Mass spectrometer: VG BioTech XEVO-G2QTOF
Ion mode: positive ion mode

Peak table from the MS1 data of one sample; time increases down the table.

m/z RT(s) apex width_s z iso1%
219.106 245 3.5e2 1 - -
182.982 245 3.3e2 1 - -
206.084 245 3.0e2 3 - -
158.003 245 4.9e2 3 - -
112.016 245 2.8e2 1 - -
206.079 246 3.1e2 2 - -
141.959 247 5.2e2 2 - -
130.967 247 6.2e2 5 - -
159.967 248 3.1e2 2 - -
207.140 248 2.8e2 2 - -
175.149 248 3.1e2 3 - -
355.119 249 5.7e2 2 - -
113.963 249 2.8e2 2 - -
175.117 250 2.8e2 1 - -
325.110 250 3.9e2 1 - -
347.127 250 3.2e2 1 - -
182.983 250 3.1e2 1 - -
171.992 250 2.8e2 2 - -
158.004 251 3.5e2 2 - -
457.110 251 3.6e2 1 - -
207.141 251 5.1e2 1 - -
512.202 251 5.1e2 1 1 40
512.209 251 6.9e2 1 - -
207.139 252 6.5e2 1 1 18
197.117 252 3.0e2 1 - -
110.022 252 5.3e2 1 - -
512.194 252 2.9e2 1 - -
155.069 252 2.8e2 1 - -
457.112 252 3.6e2 1 - -
425.160 252 2.9e2 1 - -
512.220 252 4.2e2 0 - -
325.108 252 5.9e2 1 - -
141.956 252 3.4e2 1 - -
199.989 252 2.8e2 3 - -
207.137 253 4.9e2 1 - -
182.985 253 4.5e2 3 - -
355.117 253 4.1e2 2 - -
353.170 253 5.4e2 2 - -
224.068 253 4.3e2 3 - -
325.105 253 4.5e2 2 - -
